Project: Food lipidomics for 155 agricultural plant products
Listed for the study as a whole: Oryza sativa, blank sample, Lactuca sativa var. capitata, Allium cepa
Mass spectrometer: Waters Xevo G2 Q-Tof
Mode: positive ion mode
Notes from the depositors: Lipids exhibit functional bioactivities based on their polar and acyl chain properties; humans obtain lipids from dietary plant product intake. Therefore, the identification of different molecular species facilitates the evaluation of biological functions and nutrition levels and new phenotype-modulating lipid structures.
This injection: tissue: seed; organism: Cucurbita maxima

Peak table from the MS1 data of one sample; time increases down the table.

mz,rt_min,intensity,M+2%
392.2819,12.72,1.7e3,-
338.3396,12.72,8.5e2,-
903.8049,12.72,6.2e2,-
689.4969,12.72,4.9e2,-
116.1067,12.72,3.2e2,-
715.4974,12.72,2.3e2,-
215.1262,12.72,2.1e2,-
151.0972,12.73,7.3e2,-
901.8064,12.73,4.7e2,-
226.1843,12.73,4.5e2,-
897.7654,12.73,3.1e2,-
163.1374,12.73,3.1e2,-
328.2642,12.73,3.0e2,-
941.8216,12.73,2.7e2,-
199.1623,12.74,8.0e2,-
139.0437,12.74,5.6e2,-
103.1098,12.74,8.3e2,-
177.0565,12.74,3.6e2,-
252.1889,12.74,3.2e2,-
185.1185,12.74,2.5e2,-
876.7675,12.74,2.1e2,-
710.4955,12.74,2.0e2,-
135.1027,12.75,6.6e2,-
711.4826,12.75,3.2e2,-
157.0925,12.75,2.7e2,-
195.1221,12.75,6.7e2,-
691.5102,12.75,5.0e2,-
117.0918,12.75,4.7e2,-
107.0695,12.75,4.0e2,-
851.7776,12.75,3.7e2,-
310.2279,12.75,2.2e2,-
413.2626,12.76,1.0e3,-
193.1473,12.76,9.4e2,-
111.0923,12.76,8.8e2,-
427.3775,12.76,7.6e2,-
850.8001,12.76,2.6e2,-
279.1580,12.76,1.0e3,-
695.4474,12.76,6.0e2,-
164.9588,12.76,5.2e2,-
875.7806,12.76,5.1e2,-
128.1091,12.76,4.7e2,-
340.3926,12.76,3.6e2,-
125.9320,12.76,2.1e2,-
690.5031,12.76,1.5e3,-
279.1729,12.76,4.0e2,-
693.4442,12.76,3.5e2,-
241.7035,12.76,3.3e2,-
713.4943,12.76,3.2e2,-
691.4811,12.76,2.8e2,-
715.4338,12.76,2.8e2,-
327.0795,12.76,2.5e2,-
449.3488,12.77,4.7e2,-
344.2163,12.77,4.6e2,-
712.4804,12.77,4.4e2,-
309.2281,12.77,4.2e2,-
205.0868,12.77,3.7e2,-
903.8261,12.77,9.4e2,-
900.8009,12.77,8.2e2,-
874.7946,12.77,5.9e2,-
714.4799,12.77,4.8e2,-
721.4663,12.77,4.6e2,-
312.3657,12.77,4.2e2,-
101.0646,12.77,3.3e2,-
905.8277,12.77,3.3e2,-
123.9317,12.77,2.9e2,-
519.2884,12.77,2.6e2,-
101.0591,12.78,7.3e2,-
872.7520,12.78,7.3e2,-
848.7579,12.78,4.5e2,-
187.1304,12.78,3.4e2,-
207.1632,12.78,3.3e2,-
166.9587,12.78,2.8e2,-
123.9355,12.78,2.7e2,-
127.1116,12.78,2.4e2,-
155.1064,12.79,7.1e2,-
692.5175,12.79,6.7e2,-
182.1917,12.79,5.0e2,-
177.0590,12.79,4.7e2,-
414.2706,12.79,3.6e2,-
142.1220,12.79,2.5e2,-
717.4287,12.79,2.4e2,-
371.3036,12.79,4.4e2,-
427.3707,12.79,3.9e2,-
877.7939,12.79,3.1e2,-
167.0322,12.79,3.1e2,-
171.1499,12.79,1.3e3,-
237.1691,12.79,4.7e2,-
116.0715,12.79,2.5e2,-
159.0794,12.79,2.4e2,-
231.1601,12.79,2.1e2,-
693.4286,12.80,1.3e3,-
149.0224,12.80,8.2e2,-
900.7793,12.80,8.0e2,-
905.7727,12.80,4.9e2,-
714.5131,12.80,4.2e2,-
903.8087,12.80,4.2e2,-
897.7793,12.80,4.1e2,-
185.1215,12.80,3.9e2,-
418.2359,12.80,3.2e2,-
225.1097,12.80,2.9e2,-
392.2955,12.80,8.9e2,-
356.2709,12.80,4.4e2,-
207.1549,12.80,3.2e2,-
203.0535,12.80,2.0e2,-
164.9545,12.81,5.5e2,-
441.2939,12.81,4.7e2,-
115.0867,12.81,2.7e2,-
518.2994,12.81,2.5e2,-
327.1998,12.81,2.2e2,-
279.0943,12.81,2.1e2,-
898.7850,12.81,9.2e2,-
900.8151,12.81,8.7e2,-
873.7975,12.81,5.2e2,-
279.1683,12.81,5.0e2,-
872.7880,12.81,4.9e2,-
117.0915,12.81,3.9e2,-
130.0507,12.81,2.9e2,-
107.9654,12.81,2.8e2,-
226.1841,12.82,2.7e2,-
697.4675,12.82,3.9e2,-
121.0437,12.82,3.7e2,-
156.1122,12.82,3.6e2,-
155.0795,12.82,3.3e2,-
688.4898,12.83,1.3e3,-
195.1265,12.83,4.2e2,-
392.2704,12.83,3.6e2,-
874.7810,12.83,3.2e2,-
711.4728,12.83,2.3e2,-
228.1968,12.84,1.5e3,-
151.0999,12.84,6.1e2,-
135.1040,12.84,4.7e2,-
142.9396,12.84,3.7e2,-
224.1315,12.84,2.3e2,-
690.5183,12.85,1.1e3,-
309.2318,12.85,4.3e2,-
194.1148,12.85,2.4e2,-
198.1641,12.85,2.3e2,-
116.1086,12.86,4.0e2,-
156.1175,12.86,3.2e2,-
190.9581,12.86,1.8e3,-
251.1856,12.86,1.2e3,-
111.0924,12.86,4.7e2,-
134.1201,12.86,3.9e2,-
155.1067,12.86,3.6e2,-
175.1157,12.86,3.5e2,-
167.0863,12.86,2.9e2,-
241.7070,12.86,2.4e2,-
235.1763,12.87,8.1e2,-
693.4585,12.87,3.6e2,-
712.4861,12.87,3.4e2,-
123.0576,12.88,2.5e2,-
125.9309,12.88,2.1e2,-
139.0474,12.89,1.5e3,-
114.0916,12.89,7.4e2,-
714.5071,12.89,5.3e2,-
207.1591,12.89,4.0e2,-
179.0737,12.89,2.6e2,-
193.1400,12.89,7.6e2,-
133.0993,12.89,3.9e2,-
115.0828,12.89,2.3e2,-
151.0964,12.90,9.8e2,-
226.1832,12.90,4.4e2,-
171.1298,12.90,3.9e2,-
199.1721,12.90,3.0e2,-
139.0507,12.91,9.8e2,-
267.1511,12.91,4.9e2,-
149.0277,12.91,4.6e2,-
115.0865,12.91,4.1e2,-
186.0478,12.91,2.8e2,-
183.1042,12.91,2.0e2,-
716.5075,12.92,5.1e2,-
241.2064,12.93,8.2e2,-
219.0507,12.93,5.2e2,-
237.1654,12.93,3.8e2,-
157.0946,12.93,2.6e2,-
156.0773,12.94,8.3e2,-
696.4587,12.94,3.9e2,-
193.1448,12.95,5.5e2,-
207.1571,12.95,3.5e2,-
159.0347,12.95,3.3e2,-
171.1460,12.95,1.2e3,-
103.9521,12.95,5.1e2,-
167.0820,12.95,3.3e2,-
133.0962,12.96,7.9e2,-
691.5201,12.96,5.1e2,-
145.0164,12.96,3.3e2,-
140.0005,12.96,3.1e2,-
205.0798,12.97,3.1e2,-
166.9614,12.97,3.0e2,-
250.1780,12.97,2.5e2,-
187.1262,12.97,2.5e2,-
267.1440,12.98,4.2e2,-
156.1061,12.98,3.4e2,-
419.3081,12.98,2.7e2,-
692.5297,12.99,3.2e2,-
139.0499,13.02,9.6e2,-
117.0923,13.02,6.9e2,-
181.0296,13.02,2.6e2,-
121.0420,13.02,2.4e2,-
219.0929,13.02,4.4e2,-
